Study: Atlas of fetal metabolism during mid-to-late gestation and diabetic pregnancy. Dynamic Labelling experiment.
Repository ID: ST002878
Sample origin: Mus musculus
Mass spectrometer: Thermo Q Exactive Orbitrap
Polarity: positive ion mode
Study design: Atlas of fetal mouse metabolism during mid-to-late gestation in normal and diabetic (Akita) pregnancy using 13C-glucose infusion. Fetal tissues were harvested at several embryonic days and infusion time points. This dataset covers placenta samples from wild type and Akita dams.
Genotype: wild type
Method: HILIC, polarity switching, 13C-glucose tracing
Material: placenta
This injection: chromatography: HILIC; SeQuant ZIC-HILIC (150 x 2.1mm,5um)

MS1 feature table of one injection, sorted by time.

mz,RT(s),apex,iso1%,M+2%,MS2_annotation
236.976,392,1.1e5,-,-,
254.948,392,1.0e5,-,-,
328.862,392,9.5e4,-,-,
176.875,396,7.6e6,1,22,
160.901,396,1.8e6,1,14,
559.156,396,4.9e5,20,-,
216.867,396,1.5e5,-,-,
348.069,399,9.3e6,11,2,
94.930,399,2.5e6,-,-,
386.025,399,2.2e6,10,6,
176.128,399,2.2e6,8,-,
423.980,399,8.5e5,11,14,
136.061,399,4.3e5,5,-,
96.928,399,4.0e5,-,-,
314.786,399,3.8e5,-,-,
213.098,399,3.5e5,12,-,
461.936,399,3.1e5,-,-,
232.841,399,3.0e5,-,-,
84.045,399,2.4e5,-,-,
298.812,399,2.1e5,-,-,
370.051,399,2.1e5,11,-,
408.006,399,1.6e5,-,-,
276.190,399,1.3e5,10,-,
180.871,399,1.2e5,-,-,
445.962,399,9.5e4,-,-,
370.752,399,9.4e4,-,-,
276.830,399,9.0e4,-,-,
133.060,402,5.7e5,-,-,
208.972,402,2.0e5,-,-,
316.784,402,1.3e5,-,-,
249.053,402,1.3e5,-,-,
147.076,405,1.8e7,6,1,C5H10N2O3 [M+H]+
130.050,405,1.7e7,6,1,C5H8NO3+
132.065,405,2.9e6,6,1,
123.055,405,1.5e6,6,-,
664.114,405,1.3e6,26,5,
185.032,405,7.5e5,7,6,
222.987,405,7.1e5,5,14,
101.071,405,5.7e5,4,-,
702.069,405,3.7e5,26,10,
260.943,405,2.7e5,-,-,
332.560,405,2.5e5,27,-,
171.076,405,2.1e5,-,-,
204.122,405,2.0e5,-,-,C9H18NO4+
86.060,405,1.7e5,-,-,
129.066,405,1.6e5,-,-,
740.025,405,1.5e5,22,-,
207.014,405,1.4e5,-,-,
148.073,405,1.3e5,-,-,
279.047,405,1.2e5,11,8,
244.969,405,1.0e5,-,-,
169.058,405,1.0e5,-,-,
212.094,408,5.0e6,-,-,C7H18NO4S+
364.062,408,1.2e6,11,-,
290.086,408,8.4e5,11,-,
326.107,408,6.1e5,12,-,
402.018,408,4.6e5,13,14,
308.097,408,4.0e5,-,-,
288.074,408,2.3e5,-,-,
326.029,408,1.4e5,-,-,
188.102,408,1.2e5,-,-,
93.065,408,1.1e5,-,-,
110.027,412,4.8e5,-,-,
102.055,415,4.1e5,10,-,
114.066,415,1.1e5,-,-,
90.055,418,2.9e6,-,-,
261.927,418,6.2e5,-,-,
258.095,418,2.6e5,-,-,
284.105,418,2.4e5,-,-,
258.098,418,1.9e5,-,-,
362.082,418,1.8e5,-,-,
317.893,418,1.7e5,-,-,
259.107,418,1.3e5,-,-,
263.925,418,1.3e5,-,-,
258.109,421,3.8e7,9,1,C8H21NO6P+
296.065,421,1.1e7,9,7,C8H20NO6P [M+K]+
148.060,421,6.9e6,7,-,glutamic acid; C5H9NO4 [M+H]+
104.107,421,1.3e6,6,-,C5H14NO+
223.971,421,9.4e5,7,14,
132.070,421,7.6e5,-,-,
207.997,421,2.3e5,-,-,
245.953,421,1.7e5,-,-,
236.991,421,1.3e5,-,-,
124.998,421,9.7e4,-,-,
114.066,424,1.5e6,4,-,
132.071,424,1.1e6,-,-,
90.055,427,3.8e6,4,-,
133.073,427,2.4e6,3,-,
104.107,427,1.2e6,6,-,
170.032,427,5.1e5,-,-,
280.091,427,5.1e5,9,-,C8H20NO6P [M+Na]+
553.166,427,4.1e5,23,8,
230.921,427,3.5e5,-,-,
389.178,427,2.9e5,-,-,
132.085,427,2.8e5,-,-,
132.068,427,2.2e5,-,-,
207.988,427,1.3e5,-,-,
132.076,430,2.1e8,0,-,
133.080,430,1.0e7,2,-,
361.164,430,3.1e5,-,-,
115.050,430,1.9e5,-,-,
226.867,430,1.5e5,-,-,
343.163,430,1.5e5,-,-,
525.152,430,1.4e5,-,-,
188.911,430,1.3e5,-,-,
306.006,430,1.2e5,-,-,
263.145,430,1.2e5,-,-,
291.974,430,1.0e5,-,-,
230.095,433,3.7e6,9,5,Ergothioneine; C9H16N3O2S [M]+
114.066,433,1.5e6,4,-,
132.081,433,8.0e5,-,-,
186.105,433,6.0e5,9,-,
290.086,433,3.0e5,-,-,C11H16NO8+
88.040,433,1.7e5,-,-,
132.059,433,1.0e5,-,-,
268.050,436,2.9e6,8,9,
134.044,436,1.4e6,-,-,
249.053,436,3.4e5,-,-,
209.956,436,3.0e5,-,-,
162.076,436,2.3e5,-,-,
106.050,436,2.1e5,-,-,
116.034,436,1.9e5,-,-,
129.066,436,1.8e5,-,-,
144.065,436,1.3e5,-,-,
247.911,436,1.2e5,-,-,
193.982,436,1.2e5,-,-,
190.118,439,3.9e5,7,-,
259.984,439,1.4e5,-,-,
217.129,439,1.0e5,-,-,
148.060,442,4.5e6,6,3,C5H9NO4 [M+H]+
222.028,442,2.9e6,5,7,C5H14NO4P [M+K]+
118.086,442,1.5e6,-,-,
102.055,442,4.7e5,4,-,
184.080,442,1.8e5,-,-,
162.955,442,1.4e5,-,-,
367.138,442,1.2e5,-,-,
250.050,445,2.6e6,7,8,C7H17KNO4S+
216.062,445,4.6e5,4,-,
275.051,445,3.3e5,6,-,
254.018,445,2.0e5,-,-,
146.092,449,2.2e6,5,1,
192.032,449,1.1e6,7,4,
146.027,449,5.3e5,6,13,
195.042,449,1.4e5,-,-,
184.084,449,9.0e4,-,-,
160.108,452,5.9e5,6,-,
184.081,452,2.7e5,-,-,
184.066,452,2.6e5,-,-,
184.073,455,4.2e7,5,1,C5H15NO4P+
206.055,455,5.4e5,7,-,
87.044,455,3.4e5,5,-,
125.000,455,1.8e5,-,-,
262.050,455,1.7e5,-,-,
185.070,455,1.4e5,-,-,
106.086,455,1.3e5,-,-,
433.115,455,1.1e5,12,12,
88.076,455,9.5e4,-,-,
104.071,458,8.2e5,4,-,
86.060,458,2.9e5,4,-,
249.053,458,2.6e5,-,-,
113.116,458,2.1e5,-,-,
98.984,458,1.4e5,-,-,
276.118,458,1.3e5,11,-,
336.139,461,1.2e5,12,-,
176.103,464,7.7e5,6,-,C6H14N3O3+
159.076,464,7.5e5,8,-,C6H11N2O3+
152.048,468,1.0e6,3,5,
489.112,468,9.3e5,15,3,Citicoline; C14H26N4O11P2 [M+H]+
168.043,468,5.1e5,-,-,
214.058,468,2.1e5,7,6,
144.927,468,1.5e5,-,-,
146.027,471,2.8e5,7,11,C5H8NO2S+
325.042,471,2.6e5,9,-,
101.035,471,1.8e5,-,-,
97.029,471,1.2e5,6,-,
118.061,474,8.8e6,3,1,
212.043,474,2.0e6,4,1,
329.147,474,1.3e5,13,-,
216.014,474,1.1e5,-,-,
119.058,474,9.7e4,-,-,
608.086,478,7.3e5,18,6,
204.086,478,6.1e5,8,-,C8H14NO5+
138.055,478,2.2e5,7,-,C7H8NO2+
114.091,478,1.5e5,-,-,
630.068,478,1.4e5,21,-,
112.051,478,1.3e5,6,-,
646.042,478,1.0e5,22,-,
615.152,481,1.3e5,21,-,
209.068,481,9.3e4,-,-,
381.078,484,2.5e5,13,5,
179.982,484,2.2e5,-,-,
132.076,484,2.1e5,-,-,
156.076,488,2.8e5,-,-,histidine; C6H9N3O2 [M+H]+
132.076,488,2.0e5,-,-,
114.066,488,1.8e5,4,-,
360.148,488,1.1e5,16,-,
365.104,488,1.1e5,14,-,
450.017,488,1.1e5,13,-,
399.143,491,1.5e6,16,3,S-adenosyl-L-methionine; C15H22N6O5S [M+H]+
428.035,491,1.2e6,11,2,
